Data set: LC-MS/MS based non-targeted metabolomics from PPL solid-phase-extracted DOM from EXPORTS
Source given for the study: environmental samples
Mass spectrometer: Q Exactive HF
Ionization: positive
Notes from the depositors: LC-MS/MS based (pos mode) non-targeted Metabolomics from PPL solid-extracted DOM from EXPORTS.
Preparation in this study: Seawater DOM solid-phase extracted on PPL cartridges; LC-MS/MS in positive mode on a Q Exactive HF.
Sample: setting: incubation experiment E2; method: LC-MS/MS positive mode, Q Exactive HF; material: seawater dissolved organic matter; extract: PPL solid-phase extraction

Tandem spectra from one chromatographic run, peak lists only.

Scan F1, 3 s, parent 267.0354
73.0474 10000
91.0579 8701
211.0272 601
227.0222 1026
229.0016 3720
247.0129 599
251.0048 767
252.9835 2640
265.0198 2373
267.0351 2011

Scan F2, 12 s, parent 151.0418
67.0549 4744
69.0579 5796
86.0240 4451
93.0548 5083
95.0861 5786
100.9358 8843
109.0652 4729
109.1013 7495
123.0802 4312
151.0416 10000

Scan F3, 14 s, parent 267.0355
73.0474 10000
91.0579 9003
225.0423 646
227.0222 1093
229.0016 3803
247.0128 616
251.0047 728
252.9834 2628
265.0197 2225
267.0352 2307

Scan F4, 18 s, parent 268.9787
54.0212 225
61.9909 269
161.8102 296
225.1700 287
268.9783 10000

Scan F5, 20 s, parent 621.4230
74.0970 10000
147.1859 1179
183.1624 5645
185.1591 1345
303.3275 446

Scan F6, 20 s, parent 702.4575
74.0970 10000
147.1856 1575
183.1624 9253
185.1598 2301

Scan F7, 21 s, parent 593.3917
74.0970 10000
147.1859 750
183.1623 4849
185.1597 1125
223.0401 605
417.5100 309
421.6994 319

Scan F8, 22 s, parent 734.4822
74.0971 10000
81.0948 512
132.0276 449
147.1857 948
183.1626 5259
185.1595 5688
226.1200 498
303.3276 1053
418.0889 578
650.3810 483

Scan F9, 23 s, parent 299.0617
127.8970 601
221.8928 1143
266.9997 710
281.0517 1152
283.0301 2080
299.0620 10000

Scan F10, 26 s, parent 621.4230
74.0970 10000
147.1857 1016
183.1624 5068
185.1594 1409
303.3399 243

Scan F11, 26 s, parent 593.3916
61.0862 245
74.0970 10000
79.0261 248
147.1856 929
162.1494 289
183.1624 5649
185.1594 1281
444.6876 290
482.7600 271

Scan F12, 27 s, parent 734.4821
74.0970 10000
134.8385 396
147.1858 1437
183.1623 5938
184.1660 632
185.1598 5244
244.0133 435
314.9784 416
461.4573 414
532.5492 468

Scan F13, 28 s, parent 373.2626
74.0970 10000
91.0577 718
147.1857 530
183.1613 781
252.3067 674
303.3462 781

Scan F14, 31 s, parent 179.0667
115.0242 1190
133.0347 7686
138.0407 391
151.0453 4138
156.0506 10000
174.0255 380
174.0613 3979
179.0650 1630

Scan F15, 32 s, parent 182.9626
86.9933 276
98.9782 956
105.0037 272
116.9886 2263
126.9728 471
134.9990 5649
144.9833 1572
153.0095 3015
162.9939 10000
172.9782 1183

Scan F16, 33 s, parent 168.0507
84.9603 220
140.0557 1088
145.0349 228
158.0663 10000
162.9939 984
168.0505 323

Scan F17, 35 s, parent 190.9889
68.9828 1199
86.9933 1648
100.0247 2271
105.0036 1514
110.0090 1461
128.0194 10000
129.0206 1898
146.0299 2761
185.9856 2172
190.9888 3137

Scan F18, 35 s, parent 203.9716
82.0143 919
83.0150 2637
100.0248 2295
101.0256 7417
118.0353 1041
119.0362 3333
180.9822 5024
193.9876 1293
197.9919 1671
198.9927 10000

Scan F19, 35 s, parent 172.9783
84.9601 1541
86.9931 1520
105.0035 3047
134.9988 1428
138.0000 1443
141.0020 4316
144.9833 1633
150.0061 4158
162.9940 10000
170.0224 1688

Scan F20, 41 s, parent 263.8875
64.0165 10000
70.0887 427
80.9485 1865
82.9454 587
84.9605 819
154.8476 526
164.9201 543
237.2957 587
258.8836 548
258.9304 863

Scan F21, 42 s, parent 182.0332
58.9541 1117
84.0119 336
99.9804 3022
100.0248 584
102.0223 1238
117.9908 9746
120.0328 582
136.0012 10000
141.0064 918
159.0170 1447

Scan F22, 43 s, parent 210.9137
80.9486 3608
82.9456 10000
84.9602 5328
89.0299 2294
132.0714 3509
160.0631 1822
178.0749 1767
182.9577 3253
188.0588 5365
193.1000 1464

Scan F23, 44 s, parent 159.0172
58.9541 1202
99.9803 2294
117.9907 8730
136.0011 10000
141.0066 411
154.0114 372
159.0170 908

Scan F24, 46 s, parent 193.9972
82.0143 3809
91.0244 381
100.0248 10000
118.0352 4497
123.0405 338
135.0448 317
170.9805 673
179.9812 4116
181.9983 465
188.9917 1034

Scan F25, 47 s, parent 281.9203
64.0164 10000
164.9197 561
201.9298 953
219.7545 988
219.7780 777
242.0805 523
266.1721 464
268.2354 468

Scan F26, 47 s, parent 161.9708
82.0144 3347
84.9602 208
100.0248 10000
102.9029 611
118.0353 5752
120.9882 300
123.0402 400
130.0862 601
138.9995 434
141.0510 499

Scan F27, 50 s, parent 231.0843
58.0658 339
60.0815 436
100.0762 343
102.0555 325
137.1078 338
186.0762 346
213.1241 559
214.1226 994
221.1664 749
231.0831 10000

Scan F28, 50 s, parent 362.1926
56.0502 8357
74.0969 9020
82.0658 9250
124.0761 7937
134.0602 10000
135.0444 5943
142.9391 8921
152.0712 8410
194.0816 9753
345.1696 7455

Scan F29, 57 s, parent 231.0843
84.0449 947
126.0550 849
166.9464 628
171.0772 1532
181.0610 655
213.1254 873
219.7725 2298
231.0836 10000

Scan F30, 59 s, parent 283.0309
219.8151 1619
220.0959 601
221.0916 823
233.0935 558
237.0878 840
247.1064 679
265.0821 1415
265.1179 2373
266.9990 1262
268.9783 10000

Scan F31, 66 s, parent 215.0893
74.0972 1736
83.0866 657
114.0552 653
141.0002 810
142.0049 1004
155.0822 789
170.0810 957
173.0927 1199
209.9572 743
215.0889 10000

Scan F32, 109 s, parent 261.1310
131.0856 461
143.0853 429
147.0810 383
150.0914 422
159.0803 430
187.0755 629
215.0698 508
219.8308 823
243.1116 452
261.1292 10000

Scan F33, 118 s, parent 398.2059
74.0971 3635
190.0481 1188
208.0589 3430
218.1950 1041
230.0830 444
267.1548 3345
285.1222 2482
285.1658 5039
303.1321 10000
326.1480 915

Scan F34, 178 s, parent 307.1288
124.0757 3259
140.0706 3455
170.0810 2729
173.0965 3303
201.0904 3247
215.1065 2979
261.1173 3721
289.1140 3650
289.1535 2678
307.1264 10000

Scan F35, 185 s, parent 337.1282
134.0963 6221
157.1010 6068
173.0963 7731
185.0960 5722
201.0909 6387
217.0858 5915
217.9525 6999
273.1132 5938
291.1272 6267
319.1250 10000

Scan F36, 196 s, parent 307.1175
145.1013 6599
159.0807 5864
161.0969 6450
173.0960 8364
201.0905 10000
215.1057 9467
217.9313 7491
243.1026 6487
261.1156 8358
289.1134 6326

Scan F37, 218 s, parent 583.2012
74.0969 1061
463.2518 2971
583.2009 10000

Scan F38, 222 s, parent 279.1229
119.0859 7148
145.1009 6154
159.0804 7982
161.0959 5761
173.0961 10000
177.0907 7135
187.1117 7615
191.1063 6011
219.1019 6392
233.1165 8833

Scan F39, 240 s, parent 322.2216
57.0708 776
74.0971 10000
128.0707 437
204.1152 2062
216.1104 292
232.1102 5498
249.1367 754
262.1092 341
304.1194 381
304.1558 356

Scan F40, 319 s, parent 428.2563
57.0707 912
74.0971 10000
96.0811 338
98.0966 337
234.1491 544
252.1595 1240
288.1356 353
348.2899 421
392.2797 2321
428.2560 8477

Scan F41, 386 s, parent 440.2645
57.0707 1015
59.0499 1870
74.0970 10000
92.0501 446
106.0531 608
115.0758 241
117.0914 436
120.0558 327
219.1691 525

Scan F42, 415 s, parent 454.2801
57.0706 1006
74.0971 10000
75.1002 250
303.3249 378

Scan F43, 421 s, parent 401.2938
57.0706 423
74.0970 10000
75.1005 552
83.0498 396
119.0858 427
183.1622 783
209.1328 395
217.8373 1785
225.1278 399
295.1690 462

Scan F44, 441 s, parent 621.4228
74.0971 10000
142.0863 336
147.1859 591
162.0328 341
183.1627 3818
185.1590 897
217.2549 1548
303.3419 509
398.3968 341
545.1835 338

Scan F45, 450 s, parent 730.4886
57.0706 470
66.9037 378
74.0970 10000
147.1857 762
183.1621 7119
185.1595 1460
268.9528 394
313.3581 377
348.0086 434
521.0412 411

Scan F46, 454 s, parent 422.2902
57.0706 1255
74.0970 10000
136.6448 225
217.6195 1237
238.5664 223
303.3210 363

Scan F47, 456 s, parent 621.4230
74.0970 10000
75.1004 509
114.0577 322
147.1861 981
183.1624 3662
185.1601 928
219.2605 1146
262.9874 352
303.3242 422
367.3501 360

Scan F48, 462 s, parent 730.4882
74.0970 10000
137.8594 422
147.1850 1191
183.1624 6890
185.1593 983
218.9187 1705
292.2283 517
350.7788 432
374.0694 428

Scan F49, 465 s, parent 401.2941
57.0707 401
74.0970 10000
81.0701 318
109.0648 285
147.1864 350
183.1623 1119
303.3267 577

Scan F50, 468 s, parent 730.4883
57.0706 434
74.0971 10000
147.1859 1032
183.1625 6719
185.1583 1594
218.1114 938
218.1361 726
303.3112 382
462.0002 349

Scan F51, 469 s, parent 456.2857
57.0706 344
74.0971 3682
181.0648 10000
238.1226 2345
266.1176 2457

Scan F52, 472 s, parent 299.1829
183.1167 964
197.1331 870
207.1183 785
211.1473 1359
225.1256 1018
239.1409 995
253.1211 740
253.1577 1087
281.1540 669
299.1843 10000

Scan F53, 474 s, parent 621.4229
57.0706 414
74.0971 10000
112.8844 255
147.1857 643
183.1625 5615
185.1590 1285
223.1316 336
223.1532 384
354.9980 316

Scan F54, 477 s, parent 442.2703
57.0707 1098
74.0971 10000
74.9571 206
130.9988 230
157.0900 270
181.0649 2861
267.1020 1263
303.3358 291

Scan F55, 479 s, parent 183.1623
57.0706 1074
74.0971 10000
81.0704 449
95.0860 495
113.9640 2322
131.9743 975
155.0853 424
155.9748 451
159.9456 762
159.9696 512

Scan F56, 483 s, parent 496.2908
57.0706 1074
74.0970 10000
156.9774 267
216.9891 941
217.0156 1138
303.3349 495
327.0472 278

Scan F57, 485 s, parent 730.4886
74.0971 10000
147.1852 1306
183.1623 7939
185.1592 1539
217.1912 1052
217.2162 1451
294.2260 489
303.3358 564
348.0061 447
473.2495 454

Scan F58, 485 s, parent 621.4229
74.0970 10000
93.0593 291
145.0171 284
147.1855 1095
173.0757 290
183.1621 4312
185.1593 1075
218.0012 1387
303.3344 420
349.9541 283

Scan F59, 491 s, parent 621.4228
74.0970 10000
147.1858 582
183.1623 5649
185.1593 1161
303.3137 529
303.3454 435
390.3994 437
474.0796 414
621.4156 484

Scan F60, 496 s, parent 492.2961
57.0706 1233
74.0971 10000
217.2685 2512
303.3191 504
